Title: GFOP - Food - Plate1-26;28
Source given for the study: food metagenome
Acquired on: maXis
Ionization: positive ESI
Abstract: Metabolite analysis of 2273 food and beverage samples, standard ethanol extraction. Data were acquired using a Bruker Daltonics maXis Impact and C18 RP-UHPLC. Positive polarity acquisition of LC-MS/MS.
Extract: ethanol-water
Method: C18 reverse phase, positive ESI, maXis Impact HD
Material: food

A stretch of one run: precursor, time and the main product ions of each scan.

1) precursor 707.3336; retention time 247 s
120.0473;41 | 148.0394;43 | 173.1251;45 | 197.1255;32 | 201.1211;118 | 203.1146;36 | 213.1202;1000 | 214.1242;115 | 217.1329;48 | 245.1259;72 | 267.1116;140 | 275.1002;51 | 284.1556;34 | 295.1019;60 | 298.2078;38 | 348.1536;565 | 349.1573;108 | 350.1461;36 | 360.1853;125 | 397.2750;39 | 403.2286;30 | 411.2551;115 | 422.1703;59 | 467.2294;43 | 495.2183;180 | 496.2218;40 | 592.2697;32 | 707.3372;41

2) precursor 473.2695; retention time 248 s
70.0650;106 | 120.0797;99 | 183.1459;54 | 211.1418;27 | 217.1302;335 | 218.1332;64 | 229.1510;1000 | 230.1555;134 | 245.1243;101 | 376.2163;55

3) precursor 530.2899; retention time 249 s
70.0649;67 | 86.0968;23 | 127.0846;291 | 128.0869;22 | 155.0792;538 | 156.0827;50 | 163.0366;53 | 181.0468;33 | 240.1670;44 | 250.1520;34 | 263.1351;1000 | 264.1385;175 | 268.1622;36 | 300.1500;21

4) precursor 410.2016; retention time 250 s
70.0661;247 | 103.0526;36 | 110.0704;34 | 120.0792;706 | 121.0831;68 | 126.0547;32 | 166.0820;48 | 169.1295;37 | 211.1428;36 | 217.1312;132 | 235.1190;47 | 245.1256;38 | 246.1301;35 | 263.1344;1000 | 264.1371;179 | 265.1374;47 | 296.1917;35 | 410.2002;33

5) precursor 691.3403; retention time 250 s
104.0511;37 | 116.0705;32 | 173.1266;136 | 201.1206;354 | 202.1240;24 | 211.1423;25 | 213.1206;1000 | 214.1231;131 | 217.1289;39 | 245.1224;46 | 251.1172;44 | 287.1391;26 | 332.1575;182 | 333.1631;23 | 360.1855;37 | 451.2253;29 | 479.2249;56

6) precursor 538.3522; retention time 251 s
70.0642;56 | 86.0953;20 | 169.1304;61 | 183.1467;274 | 184.1495;39 | 197.1251;52 | 211.1408;448 | 212.1440;66 | 213.1199;35 | 229.1511;1000 | 230.1545;128 | 292.1973;23 | 310.2079;140 | 311.2096;23 | 328.2186;31 | 407.2592;21 | 425.2708;25 | 538.3514;122

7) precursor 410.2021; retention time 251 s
70.0644;157 | 84.0432;26 | 102.0563;31 | 116.0642;30 | 120.0786;449 | 121.0815;48 | 126.0542;28 | 127.0848;29 | 155.0777;41 | 166.0920;27 | 167.0798;49 | 169.1303;232 | 170.1342;31 | 195.0710;26 | 197.1250;114 | 213.1202;28 | 215.1389;115 | 216.1407;24 | 217.1298;213 | 218.1343;38 | 245.1266;79 | 254.1485;40 | 263.1348;1000 | 264.1394;95 | 272.1514;33 | 338.1318;40 | 367.2262;38 | 410.2025;51

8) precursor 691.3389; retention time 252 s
70.0668;20 | 104.0513;41 | 116.0691;37 | 169.1326;23 | 173.1258;118 | 183.1453;31 | 201.1206;286 | 202.1248;41 | 211.1409;31 | 213.1210;1000 | 214.1230;112 | 217.1303;22 | 245.1255;31 | 251.1177;51 | 287.1403;34 | 298.1728;21 | 330.1740;21 | 332.1600;194 | 333.1616;49 | 360.1855;60 | 361.1878;20 | 451.2250;23 | 479.2256;32 | 576.2779;24

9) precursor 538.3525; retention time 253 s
70.0653;58 | 126.0525;23 | 169.1313;67 | 183.1464;284 | 184.1499;34 | 197.1254;59 | 211.1408;545 | 212.1431;62 | 229.1510;1000 | 230.1542;127 | 292.1979;28 | 310.2076;128 | 311.2107;31 | 328.2184;39 | 407.2587;23 | 425.2705;27 | 538.3521;118

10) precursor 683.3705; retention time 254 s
70.0662;71 | 127.0843;308 | 155.0791;1000 | 156.0807;112 | 159.0902;106 | 183.1470;85 | 211.1400;135 | 213.1204;183 | 228.1301;77 | 229.1528;84 | 240.1678;254 | 268.1611;568 | 269.1645;90 | 284.1357;75 | 326.2033;78 | 339.2343;268 | 355.1124;135 | 367.2269;202 | 374.2341;89 | 399.1641;163 | 452.3213;108 | 480.3139;135 | 489.2608;192 | 527.2158;108 | 622.0199;73 | 626.2889;86 | 675.3379;75 | 683.3691;114

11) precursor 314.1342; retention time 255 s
91.0526;30 | 93.0681;47 | 103.0532;52 | 105.0417;33 | 117.0316;150 | 118.0359;23 | 121.0629;694 | 122.0663;48 | 145.0259;802 | 146.0299;84 | 149.0560;142 | 177.0515;1000 | 178.0542;121 | 314.1356;46

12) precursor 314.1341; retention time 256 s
91.0535;38 | 93.0679;47 | 103.0526;115 | 105.0432;38 | 117.0320;177 | 121.0627;604 | 122.0650;53 | 145.0265;813 | 146.0285;73 | 149.0578;151 | 150.0592;22 | 177.0514;1000 | 178.0549;91 | 314.1352;39

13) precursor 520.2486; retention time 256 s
114.0540;22 | 116.0677;37 | 120.0787;116 | 130.0641;22 | 132.0776;80 | 144.0788;24 | 159.0892;1000 | 160.0924;123 | 170.0572;33 | 187.0838;62 | 191.1155;106 | 219.1090;53 | 257.1263;21 | 285.1189;136 | 286.1198;36 | 302.1452;75 | 405.1870;24

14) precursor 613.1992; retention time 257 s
110.0700;171 | 156.0746;706 | 157.0777;51 | 279.0744;41 | 291.0735;164 | 309.0821;1000 | 310.0860;213 | 326.1084;161 | 327.0927;314 | 328.0966;74 | 345.1033;40 | 364.1103;124 | 365.1184;33 | 382.1344;631 | 383.1383;184 | 392.1009;43 | 394.1163;112 | 395.1220;37 | 412.1271;82 | 422.1094;40 | 430.1362;962 | 431.1397;262 | 432.1352;50 | 458.1317;133 | 547.1697;52 | 577.1790;41 | 595.1839;43 | 613.1979;215

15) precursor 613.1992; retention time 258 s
110.0708;161 | 147.0404;92 | 156.0748;683 | 201.1212;63 | 215.1340;76 | 230.1082;56 | 245.1261;70 | 247.1036;53 | 291.0732;106 | 303.0404;47 | 309.0825;1000 | 310.0852;241 | 326.1083;145 | 327.0910;368 | 339.1849;50 | 344.1577;137 | 364.1063;105 | 364.1382;72 | 382.1335;459 | 383.1349;123 | 394.1167;113 | 412.1245;123 | 430.1374;887 | 431.1432;262 | 432.1446;94 | 458.1383;69 | 547.1760;66 | 613.1964;153

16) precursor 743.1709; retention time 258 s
119.0488;22 | 136.0750;21 | 147.0413;1000 | 148.0441;114 | 165.0535;26 | 213.1188;24 | 229.1521;26 | 291.0821;96 | 303.0445;244 | 304.0521;60 | 309.0880;90 | 310.0971;26 | 341.2149;26 | 741.3502;32

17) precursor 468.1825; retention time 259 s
70.0669;101 | 84.0428;113 | 110.0699;492 | 116.0691;190 | 155.0890;180 | 181.0954;101 | 213.1195;1000 | 251.0825;228 | 266.1222;98 | 269.1026;112 | 275.0947;105 | 279.0704;256 | 281.0854;175 | 291.0712;159 | 299.0974;131 | 309.0818;907 | 310.0888;187 | 316.1046;99 | 327.0922;278 | 364.1081;443 | 365.1085;138 | 382.1344;302 | 392.1002;219 | 393.1070;99 | 394.1158;475 | 412.1261;227 | 422.1120;110 | 430.1361;434

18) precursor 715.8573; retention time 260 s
70.0650;77 | 136.0738;50 | 147.0746;243 | 169.1303;72 | 197.1254;214 | 213.1217;147 | 215.1348;111 | 217.1329;69 | 227.0997;123 | 229.1504;182 | 233.1244;53 | 244.1250;1000 | 245.1266;186 | 263.1354;60 | 281.1140;52 | 294.1764;47 | 296.1920;288 | 312.1876;126 | 326.2033;737 | 360.1807;101 | 367.2708;52 | 395.2567;122 | 492.3108;76 | 500.2455;47 | 566.2593;48 | 585.3298;71 | 713.3251;140 | 714.3358;71

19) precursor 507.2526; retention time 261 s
70.0651;114 | 120.0781;93 | 217.1297;366 | 218.1331;70 | 245.1241;103 | 246.1270;25 | 263.1348;1000 | 264.1381;183 | 360.1856;25 | 410.2013;68

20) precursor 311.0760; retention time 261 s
92.0484;134 | 108.0428;316 | 109.0450;28 | 110.0585;22 | 125.0566;24 | 127.0485;34 | 141.0508;40 | 154.0589;104 | 155.0663;72 | 156.0085;416 | 156.0740;1000 | 157.0123;25 | 157.0761;57 | 173.0561;73 | 218.0191;89 | 230.0760;45 | 245.0989;139 | 311.0754;245

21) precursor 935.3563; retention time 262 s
110.0688;73 | 155.0905;77 | 213.1202;165 | 266.1208;455 | 267.1253;52 | 323.1660;73 | 341.1771;58 | 360.1877;92 | 422.1116;49 | 430.1368;289 | 431.1382;72 | 458.1285;216 | 459.1352;59 | 478.2336;128 | 595.1860;363 | 596.1896;108 | 612.2137;167 | 613.2133;63 | 657.2123;83 | 687.2217;113 | 695.2506;66 | 696.2551;53 | 705.2326;72 | 723.2440;1000 | 724.2480;419 | 725.2466;144 | 820.2909;57 | 935.3572;793

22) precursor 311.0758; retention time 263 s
92.0486;194 | 108.0429;394 | 109.0463;24 | 110.0581;35 | 120.0548;20 | 125.0560;24 | 127.0481;42 | 141.0511;38 | 154.0586;117 | 155.0658;88 | 156.0088;422 | 156.0743;1000 | 157.0121;23 | 157.0774;66 | 173.0557;93 | 209.1033;44 | 218.0195;82 | 230.0757;52 | 245.0993;111 | 311.0753;188

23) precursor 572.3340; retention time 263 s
70.0651;46 | 169.1305;49 | 183.1463;226 | 184.1487;20 | 197.1250;54 | 211.1403;445 | 212.1439;67 | 229.1504;22 | 263.1346;1000 | 264.1375;175 | 282.2133;22 | 292.1959;20 | 310.2074;123 | 311.2087;25 | 362.2032;47 | 407.2597;22 | 459.2525;27 | 572.3354;141

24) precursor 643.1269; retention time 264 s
70.0651;54 | 120.0809;27 | 136.0724;66 | 137.0772;34 | 185.1609;38 | 213.1231;47 | 213.1570;85 | 214.1608;23 | 229.1518;42 | 235.1338;21 | 263.1347;212 | 264.1353;173 | 265.1388;79 | 326.2016;22 | 333.0573;1000 | 334.0569;173 | 337.0991;34 | 426.1960;21 | 427.2005;41 | 428.2006;32 | 640.2758;22

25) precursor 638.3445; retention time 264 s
70.0656;55 | 86.0950;27 | 136.0729;201 | 147.0420;25 | 169.1310;249 | 185.1615;268 | 197.1256;211 | 198.1291;31 | 211.1404;47 | 213.1565;345 | 214.1588;53 | 229.1508;1000 | 230.1543;126 | 233.1259;40 | 261.1198;43 | 263.1342;842 | 264.1377;144 | 310.2069;291 | 311.2103;59 | 328.2196;40 | 376.2190;25 | 381.2796;68 | 409.2744;110 | 410.2762;37 | 425.2691;162 | 426.1963;159 | 426.2738;26 | 427.1956;50

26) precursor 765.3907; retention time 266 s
70.0642;22 | 130.0480;32 | 136.0734;36 | 147.0737;177 | 212.0996;58 | 213.1208;48 | 217.1290;40 | 227.0992;38 | 235.1414;50 | 244.1252;1000 | 245.1266;179 | 246.1292;23 | 263.1339;39 | 273.1417;22 | 281.1204;50 | 299.1299;77 | 328.1597;23 | 346.1714;46 | 360.1885;21 | 384.2177;23 | 394.2025;24 | 403.1947;36 | 412.2157;38 | 585.3298;53 | 613.3238;94 | 614.3307;38 | 655.3319;79 | 656.3294;32

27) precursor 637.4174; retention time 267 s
70.0651;94 | 86.0960;45 | 155.0788;132 | 169.1311;1000 | 170.1339;102 | 183.1465;47 | 197.1253;273 | 211.1409;68 | 213.1559;56 | 229.1506;178 | 241.0773;79 | 254.1449;65 | 263.1339;124 | 310.2052;141 | 320.1543;57 | 336.6913;65 | 338.1296;585 | 339.1304;82 | 409.2020;376 | 410.2027;69 | 410.2431;76 | 437.1962;398 | 438.2032;71 | 459.2276;64 | 476.2550;142 | 519.8003;187 | 520.3011;73 | 550.2814;58

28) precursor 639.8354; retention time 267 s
70.0648;71 | 127.0851;86 | 155.0775;140 | 169.1306;1000 | 170.1341;103 | 197.1252;265 | 229.1495;87 | 241.0779;73 | 254.1478;52 | 255.0938;57 | 263.1347;91 | 310.2068;74 | 336.2001;49 | 336.6903;67 | 338.1297;531 | 339.1304;101 | 393.2165;68 | 409.2020;344 | 410.2044;81 | 410.2428;75 | 422.2447;46 | 437.1968;318 | 438.1997;106 | 459.2300;79 | 476.2540;100 | 519.7995;132 | 520.3026;87 | 550.2825;48

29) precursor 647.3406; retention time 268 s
70.0652;169 | 101.0679;78 | 127.0848;100 | 155.0774;126 | 169.1300;1000 | 170.1342;119 | 197.1249;425 | 209.0884;70 | 227.0963;67 | 310.2052;77 | 338.1321;298 | 350.1957;67 | 409.2000;225 | 410.2445;113 | 428.2197;116 | 437.1977;204 | 467.2635;71 | 476.2525;77 | 512.7568;58 | 519.8036;117 | 520.3026;59 | 530.7908;59 | 541.2686;60 | 549.2775;66 | 550.2808;78 | 577.2921;71 | 591.2962;67 | 647.3378;239

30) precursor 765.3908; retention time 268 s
70.0659;36 | 130.0483;35 | 136.0743;39 | 147.0744;142 | 183.1458;26 | 212.0982;44 | 213.1201;61 | 217.1306;38 | 227.1002;35 | 235.1381;48 | 244.1251;1000 | 245.1281;166 | 246.1282;34 | 263.1338;45 | 273.1390;26 | 281.1224;62 | 299.1292;81 | 328.1622;35 | 341.2166;33 | 346.1700;73 | 394.2005;34 | 403.1942;34 | 412.2124;34 | 585.3292;50 | 613.3249;93 | 614.3264;42 | 655.3295;82 | 656.3340;28

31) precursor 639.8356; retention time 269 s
70.0657;141 | 127.0854;87 | 136.0722;139 | 155.0816;87 | 169.1316;1000 | 170.1342;80 | 177.0513;97 | 185.1620;69 | 197.1242;237 | 211.1392;77 | 213.1182;73 | 217.1301;106 | 229.1495;229 | 230.1565;70 | 233.1264;73 | 241.0790;137 | 245.1275;92 | 263.1327;231 | 310.2042;111 | 338.1319;481 | 376.2127;98 | 409.2005;219 | 410.1997;89 | 410.2411;79 | 437.1990;195 | 438.2013;73 | 476.2546;86 | 519.8030;125

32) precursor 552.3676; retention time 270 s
70.0647;60 | 86.0938;65 | 129.1007;22 | 136.0739;22 | 183.1461;397 | 184.1506;65 | 185.1620;36 | 197.1241;32 | 199.1798;22 | 211.1407;535 | 212.1410;51 | 213.1128;32 | 213.1535;35 | 229.1508;1000 | 230.1548;118 | 263.1407;25 | 285.0837;22 | 296.2282;23 | 306.2150;46 | 324.2198;75 | 342.2331;78 | 422.2206;30 | 439.2861;47 | 552.3705;159

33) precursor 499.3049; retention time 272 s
70.0655;57 | 86.0948;181 | 136.0741;53 | 144.1008;197 | 163.0341;42 | 169.1280;71 | 172.0938;44 | 173.1004;40 | 187.0996;28 | 213.1155;36 | 215.1360;1000 | 216.1368;219 | 229.1529;46

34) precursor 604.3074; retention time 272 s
70.0657;47 | 104.0512;149 | 120.0793;227 | 168.1017;54 | 183.1462;81 | 200.1339;97 | 201.1027;151 | 211.1431;55 | 213.1183;227 | 217.1279;188 | 218.1343;73 | 228.1328;70 | 229.0964;216 | 229.1508;1000 | 230.1092;66 | 230.1539;137 | 245.1256;115 | 263.1343;198 | 267.1671;71 | 295.1587;89 | 341.2180;44 | 358.1516;61 | 376.1622;433 | 376.2186;143 | 377.1650;134 | 473.2174;60 | 473.2631;52 | 604.3050;320

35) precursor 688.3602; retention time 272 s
70.0648;190 | 116.0689;214 | 155.0759;150 | 169.1302;1000 | 170.1349;98 | 197.1254;255 | 199.1044;160 | 209.0882;172 | 227.0975;93 | 229.1498;404 | 241.0786;84 | 263.1354;96 | 280.1610;93 | 302.1443;85 | 326.1642;86 | 338.1295;513 | 339.1361;154 | 360.1818;110 | 409.2013;423 | 410.2024;138 | 410.2419;112 | 421.2341;87 | 437.1954;519 | 438.1980;175 | 467.2661;95 | 568.8203;89 | 573.3026;133 | 683.3874;88

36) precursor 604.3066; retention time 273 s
70.0636;55 | 104.0513;121 | 120.0793;158 | 121.0819;25 | 168.1002;103 | 181.0962;26 | 183.1485;34 | 201.1016;161 | 213.1190;214 | 217.1304;106 | 229.0963;228 | 229.1516;1000 | 230.0966;28 | 230.1547;172 | 245.1251;162 | 263.1367;32 | 267.1649;70 | 295.1605;125 | 328.1609;37 | 358.1516;68 | 376.1617;402 | 376.2190;119 | 377.1667;103 | 378.1615;42 | 473.2106;38 | 473.2719;58 | 474.2809;26 | 604.3065;278

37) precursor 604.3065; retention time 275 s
70.0648;34 | 104.0516;173 | 120.0785;186 | 121.0803;47 | 168.0984;76 | 181.0930;37 | 201.1024;181 | 213.1196;170 | 217.1304;161 | 218.1349;36 | 229.0965;201 | 229.1510;1000 | 230.1030;40 | 230.1551;126 | 245.1211;127 | 246.1261;31 | 267.1654;48 | 295.1619;42 | 328.1670;35 | 358.1528;118 | 376.1634;395 | 376.2142;157 | 377.1665;128 | 377.2163;38 | 378.1623;39 | 473.2135;38 | 473.2672;55 | 604.3024;247

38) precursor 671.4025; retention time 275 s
120.0780;26 | 136.0750;66 | 169.1287;192 | 170.1358;54 | 183.1437;26 | 185.1616;130 | 197.1257;157 | 198.1255;25 | 213.1562;215 | 217.1265;55 | 229.1507;47 | 245.1247;75 | 263.0537;28 | 263.1352;1000 | 264.1352;132 | 303.0432;30 | 310.2082;272 | 311.2104;35 | 381.2776;45 | 409.2758;114 | 410.1983;62 | 410.2791;47 | 459.2537;109 | 460.2563;29 | 615.2670;38 | 622.0250;25 | 623.0219;108 | 671.3991;57

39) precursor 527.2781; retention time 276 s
72.0809;87 | 73.0840;24 | 118.0845;23 | 120.0789;1000 | 121.0832;130 | 136.0736;607 | 137.0786;52 | 171.1468;118 | 182.0786;137 | 199.1412;34 | 213.1200;34 | 219.1455;892 | 220.1501;160 | 229.1501;24 | 235.1404;232 | 236.1435;44 | 247.1399;436 | 248.1442;101 | 263.1353;131 | 265.1518;225 | 266.1507;44 | 281.1456;215 | 282.1521;45 | 283.1404;145 | 311.1359;51 | 346.2060;102 | 395.0259;24 | 527.2784;26

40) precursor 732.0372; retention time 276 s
121.0251;63 | 126.0530;176 | 138.0537;114 | 144.0644;105 | 167.0300;72 | 168.0629;50 | 179.0297;49 | 186.0726;217 | 187.0777;50 | 197.0415;150 | 204.0841;299 | 215.0507;53 | 217.1298;90 | 229.1513;314 | 245.1261;65 | 263.1339;574 | 264.1383;96 | 272.0763;49 | 274.0868;126 | 290.0818;450 | 296.1905;58 | 326.2000;51 | 331.1532;73 | 360.1857;1000 | 361.1915;243 | 366.1309;56 | 523.2784;66 | 541.2889;99

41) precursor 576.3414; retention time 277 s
70.0644;107 | 159.0896;57 | 183.1516;94 | 213.1210;67 | 231.1642;79 | 342.1949;78 | 364.1712;67 | 377.0242;53 | 390.7313;58 | 391.2214;52 | 404.7217;129 | 460.2478;51 | 461.2320;314 | 462.2338;97 | 574.2502;75 | 574.3136;1000

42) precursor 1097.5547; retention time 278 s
126.0519;44 | 138.0531;20 | 186.0723;85 | 204.0830;145 | 263.1346;136 | 274.0869;101 | 290.0814;67 | 292.0974;49 | 308.0925;28 | 360.1857;1000 | 361.1885;228 | 362.1937;34 | 366.1332;75 | 459.2549;57 | 495.1763;28 | 541.2902;33 | 657.2260;32 | 673.2190;20 | 767.4550;45 | 768.4581;27 | 1062.6378;30 | 1063.6399;22

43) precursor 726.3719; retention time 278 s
126.0518;182 | 144.0624;102 | 151.0356;48 | 167.0300;151 | 168.0623;69 | 186.0739;145 | 196.0590;53 | 197.0413;126 | 197.1229;53 | 204.0847;208 | 227.1757;82 | 232.0769;70 | 256.0748;74 | 263.1339;512 | 264.1372;72 | 274.0871;506 | 275.0883;95 | 292.0961;106 | 294.1786;51 | 296.1903;68 | 312.1900;49 | 360.1863;1000 | 361.1878;260 | 440.2465;93 | 523.2832;47 | 541.2870;104 | 723.3609;55 | 724.3569;62

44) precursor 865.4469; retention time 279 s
147.0738;97 | 173.1267;29 | 201.1200;94 | 212.1003;26 | 227.0979;33 | 244.1252;1000 | 245.1276;135 | 281.1178;41 | 299.1305;49 | 300.1869;111 | 301.1872;25 | 346.1714;31 | 357.2068;20 | 394.2022;21 | 412.2109;32 | 463.2473;37 | 585.3271;24 | 613.3232;59 | 614.3309;21 | 655.3291;64 | 656.3338;23 | 808.4100;23

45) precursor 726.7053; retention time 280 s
121.0242;80 | 126.0547;123 | 138.0518;93 | 144.0604;106 | 147.0443;60 | 155.0791;60 | 167.0302;99 | 168.0635;67 | 179.0343;85 | 183.1450;61 | 186.0744;203 | 196.0540;62 | 197.0416;73 | 199.1806;72 | 204.0824;126 | 211.1465;79 | 249.1568;82 | 263.1356;451 | 264.1399;81 | 274.0883;435 | 292.0997;151 | 360.1867;1000 | 361.1878;188 | 366.1362;67 | 524.2661;59 | 541.2960;137 | 723.3583;99 | 723.8510;107

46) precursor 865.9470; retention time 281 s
86.0958;78 | 136.0724;62 | 147.0730;122 | 201.1225;103 | 213.1243;65 | 229.1576;60 | 233.1246;88 | 242.1476;79 | 244.1253;1000 | 245.1262;227 | 261.1189;64 | 274.0858;63 | 275.0972;55 | 300.1856;149 | 360.1867;119 | 361.1944;55 | 388.1805;186 | 389.1847;71 | 405.2054;70 | 412.2110;57 | 464.7511;88 | 516.2366;170 | 517.2386;107 | 530.3331;76 | 613.3238;103 | 655.3369;63 | 656.3378;66 | 679.2928;77

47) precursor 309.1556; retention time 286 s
168.1334;19 | 194.0623;28 | 194.0811;51 | 195.0880;287 | 196.0919;58 | 207.0894;80 | 208.0947;40 | 209.1001;22 | 221.1039;86 | 252.0839;27 | 253.0911;28 | 263.0801;33 | 309.1553;1000

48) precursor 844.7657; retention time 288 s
116.0698;369 | 126.0527;381 | 138.0520;217 | 144.0624;209 | 167.0325;256 | 168.0631;168 | 186.0726;543 | 197.0417;212 | 204.0834;749 | 215.0520;148 | 226.1148;311 | 227.0979;312 | 274.0865;400 | 290.0826;860 | 291.0850;179 | 292.1008;145 | 308.0910;219 | 342.1764;340 | 366.1339;365 | 427.2632;166 | 455.2585;426 | 472.2833;161 | 541.2935;221 | 583.3141;1000 | 584.3188;317 | 698.3745;609 | 699.3801;237 | 767.4570;236

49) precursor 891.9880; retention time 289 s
136.0736;706 | 169.1295;249 | 181.0932;438 | 183.1450;200 | 197.1266;245 | 211.1397;176 | 258.1053;146 | 264.1297;94 | 275.0964;155 | 292.1244;1000 | 293.1293;200 | 310.2092;115 | 342.2333;423 | 343.2398;106 | 404.1407;73 | 421.1651;726 | 422.1715;151 | 518.2179;81 | 615.8583;68 | 617.2864;107 | 681.4110;242 | 681.9101;224 | 682.4108;128 | 730.3652;179 | 731.3683;70 | 745.9250;114 | 799.4638;75 | 891.9854;732

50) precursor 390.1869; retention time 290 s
130.0634;58 | 162.0278;43 | 163.0600;33 | 165.0742;64 | 183.1003;25 | 191.0530;52 | 192.0611;166 | 193.0689;1000 | 194.0717;83 | 198.1246;158 | 322.1241;470 | 323.1281;85 | 334.1258;30 | 390.1866;224

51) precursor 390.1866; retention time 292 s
108.0536;27 | 130.0629;53 | 156.0819;28 | 162.0264;40 | 163.0577;44 | 165.0741;100 | 183.0966;23 | 191.0563;53 | 192.0613;228 | 193.0681;1000 | 194.0749;91 | 198.1243;240 | 199.1231;21 | 322.1234;479 | 323.1281;84 | 390.1883;186
